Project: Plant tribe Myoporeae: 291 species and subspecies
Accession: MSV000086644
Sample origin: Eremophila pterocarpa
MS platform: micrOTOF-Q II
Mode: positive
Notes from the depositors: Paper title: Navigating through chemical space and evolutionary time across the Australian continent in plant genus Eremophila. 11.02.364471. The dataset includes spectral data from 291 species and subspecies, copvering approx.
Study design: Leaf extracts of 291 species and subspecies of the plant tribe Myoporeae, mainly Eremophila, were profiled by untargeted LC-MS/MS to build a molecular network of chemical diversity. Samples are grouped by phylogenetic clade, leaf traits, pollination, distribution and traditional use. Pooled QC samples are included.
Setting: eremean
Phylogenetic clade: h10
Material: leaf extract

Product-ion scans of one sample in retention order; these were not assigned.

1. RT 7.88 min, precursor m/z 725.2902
(340.1089, 12),(339.1052, 45),(322.1128, 12),(321.0976, 51),(303.0820, 9),(302.0694, 6),(275.1334, 6),(275.0912, 12),(225.1744, 5),(208.0666, 5),(207.1304, 12),(207.0636, 100),(167.0339, 54),(163.0455, 6),(97.0290, 18)

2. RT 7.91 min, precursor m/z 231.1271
(175.0691, 1),(172.0830, 2),(165.0683, 1),(155.0887, 2),(147.0794, 2),(135.0437, 1),(133.0828, 1),(133.0622, 1),(129.0706, 2),(128.0603, 1),(123.0401, 2),(122.1074, 3),(121.1007, 26),(121.0642, 2),(119.0830, 5),(109.0649, 6),(107.0840, 2),(107.0521, 1),(106.0781, 2),(105.0687, 14),(97.0249, 2),(96.0160, 6),(95.0124, 100),(94.0765, 2),(93.0695, 26),(92.0583, 1),(91.0548, 7),(85.0606, 3),(81.0700, 6),(81.0372, 2),(79.0534, 8),(77.0394, 3),(69.0700, 2),(69.0321, 2),(67.0537, 2),(67.0162, 1)

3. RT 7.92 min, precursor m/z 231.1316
(185.0914, 2),(157.0916, 1),(147.0839, 3),(145.1015, 2),(145.0609, 3),(143.0839, 2),(142.0768, 2),(135.0836, 1),(135.0414, 2),(131.1623, 1),(128.0656, 2),(123.0768, 1),(122.1018, 3),(121.1018, 24),(121.0665, 2),(119.0855, 2),(117.0658, 1),(109.0646, 7),(107.0872, 3),(105.0708, 11),(103.0534, 3),(96.0146, 7),(95.0851, 2),(95.0131, 100),(93.0705, 29),(91.0562, 5),(85.0675, 2),(81.0695, 9),(81.0372, 2),(79.0533, 10),(78.0434, 2),(77.0391, 3),(69.0703, 4),(67.0525, 2),(67.0175, 2),(65.0364, 2)

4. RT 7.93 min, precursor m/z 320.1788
(257.1787, 12),(256.1680, 41),(238.1070, 34),(220.0987, 9),(215.1331, 7),(214.1887, 8),(214.1241, 10),(213.1263, 13),(200.1070, 34),(193.1012, 23),(192.1018, 100),(188.1014, 14),(185.1317, 6),(174.0930, 19),(164.1080, 11),(157.0618, 7),(154.0495, 6),(150.0935, 16),(148.1239, 12),(147.1188, 35),(145.0992, 8),(138.0503, 9),(134.0660, 8),(126.0551, 9),(123.1149, 6),(122.0947, 7),(122.0578, 13),(121.1027, 9),(119.0868, 11),(109.1080, 6),(105.0702, 16),(97.0317, 11),(95.0835, 9),(94.0653, 6),(79.0550, 10),(69.0700, 6)

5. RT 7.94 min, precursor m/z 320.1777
(274.1808, 8),(257.1766, 5),(256.1702, 42),(246.1086, 6),(239.1121, 6),(238.1063, 34),(228.1664, 5),(214.1277, 6),(200.1067, 25),(193.1479, 7),(193.1070, 10),(192.1006, 100),(188.1079, 18),(185.0895, 6),(180.0704, 6),(174.0887, 13),(164.1130, 5),(163.1438, 6),(162.1136, 5),(159.1289, 5),(150.0898, 10),(148.1198, 6),(147.1163, 22),(143.1036, 5),(136.0845, 5),(129.0679, 9),(126.0515, 12),(123.1155, 9),(122.1202, 5),(122.0945, 7),(121.0996, 6),(119.0777, 7),(105.0717, 14),(93.0684, 8),(81.0696, 15),(79.0570, 7)

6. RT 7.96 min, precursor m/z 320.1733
(256.1679, 26),(239.1154, 7),(238.1070, 30),(220.0940, 9),(214.1183, 16),(201.1104, 13),(200.1453, 8),(200.1037, 21),(193.1015, 21),(192.1011, 100),(188.1116, 12),(178.0847, 7),(178.0548, 7),(174.0913, 14),(164.1107, 9),(159.1128, 10),(157.0999, 11),(154.0488, 7),(152.0767, 13),(150.0907, 14),(148.1156, 7),(147.1171, 28),(145.0981, 7),(141.0677, 7),(134.1033, 7),(126.0608, 7),(124.0740, 9),(123.1087, 8),(122.0569, 7),(121.1018, 6),(119.0857, 10),(107.0837, 13),(94.0829, 9),(93.0692, 8),(81.0685, 9),(45.0301, 7)

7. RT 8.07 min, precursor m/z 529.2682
(515.4749, 5),(331.2001, 6),(324.2905, 4),(313.1810, 15),(296.2899, 4),(295.1703, 8),(285.1529, 4),(271.1357, 12),(267.1982, 5),(267.1685, 5),(253.1244, 24),(243.1376, 5),(229.1585, 4),(227.1397, 5),(225.0821, 4),(201.1621, 23),(199.1457, 3),(187.1698, 5),(185.0715, 4),(184.0676, 9),(183.0638, 100),(181.0861, 4),(179.0718, 4),(177.0532, 9),(173.1329, 4),(167.0663, 4),(165.0494, 6),(161.1224, 5),(159.1167, 11),(147.1195, 7),(145.1025, 4),(143.0815, 4),(141.0653, 3),(123.1149, 4),(123.0427, 14),(111.0444, 7)

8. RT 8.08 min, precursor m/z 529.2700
(511.2711, 4),(331.1858, 6),(314.1768, 5),(313.1770, 15),(295.1683, 11),(272.1474, 8),(271.1321, 11),(269.1837, 8),(267.1735, 4),(254.1282, 4),(253.1189, 12),(243.1390, 4),(216.1623, 4),(213.1407, 5),(209.1371, 5),(207.1132, 5),(201.1614, 8),(199.1456, 5),(188.1333, 3),(187.1474, 7),(184.0659, 10),(183.0660, 100),(181.0859, 6),(179.0769, 4),(178.0548, 3),(177.0552, 8),(172.1139, 4),(165.0536, 7),(159.1152, 8),(157.1048, 5),(147.1195, 4),(145.0990, 10),(139.0390, 3),(135.0780, 5),(123.0418, 14),(95.0521, 4)

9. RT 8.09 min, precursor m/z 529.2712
(410.6610, 3),(331.1848, 5),(314.1833, 7),(313.1794, 13),(305.3047, 3),(295.1657, 11),(293.1637, 3),(289.1312, 3),(285.1853, 4),(273.1510, 3),(272.1475, 4),(271.1305, 20),(269.1795, 4),(267.1809, 3),(254.1221, 3),(253.1264, 16),(249.1563, 3),(243.1816, 3),(243.1354, 4),(227.1162, 3),(225.1312, 3),(209.1375, 5),(208.1136, 4),(207.1217, 4),(201.1643, 13),(187.1571, 6),(184.0697, 10),(183.0665, 100),(177.0555, 7),(165.0626, 3),(159.1143, 5),(147.1145, 7),(145.1005, 8),(133.1016, 4),(125.0252, 3),(123.0427, 15)

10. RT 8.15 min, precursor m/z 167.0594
(125.0599, 16),(122.0671, 5),(121.0606, 14),(108.0560, 7),(107.0496, 14),(98.0642, 6),(97.0672, 20),(95.0495, 7),(93.0670, 6),(91.0551, 13),(83.0889, 9),(81.0687, 46),(79.0543, 100),(77.0396, 32)

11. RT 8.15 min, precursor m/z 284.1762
(231.1370, 5),(189.0885, 2),(185.1285, 2),(175.0793, 2),(171.0753, 3),(168.0752, 11),(167.0713, 100),(161.0871, 3),(157.1065, 3),(149.0605, 3),(147.0782, 2),(143.0850, 4),(131.0811, 3),(129.0701, 3),(126.0654, 5),(125.0614, 43),(123.1180, 2),(122.1253, 3),(121.1016, 2),(121.0667, 10),(119.0875, 4),(115.0623, 2),(107.0467, 7),(105.0692, 2),(97.0642, 5),(91.0568, 3),(81.0709, 5),(79.0553, 7)

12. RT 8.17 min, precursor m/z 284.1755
(257.0456, 1),(231.1437, 2),(189.0901, 2),(185.1302, 2),(183.0630, 2),(175.0721, 2),(173.1185, 1),(171.0800, 1),(168.0745, 9),(167.0697, 100),(163.0630, 3),(159.1178, 2),(157.1012, 2),(149.0617, 6),(147.0791, 3),(145.1007, 5),(143.0842, 3),(137.0584, 1),(134.1077, 2),(131.0896, 2),(129.0720, 2),(126.0631, 7),(125.0595, 43),(123.1147, 3),(123.0455, 2),(121.0648, 14),(117.0679, 1),(111.0909, 2),(109.0623, 2),(107.0495, 9),(97.0639, 3),(91.0516, 3),(83.0463, 1),(81.0705, 5),(79.0534, 5),(69.0833, 2)
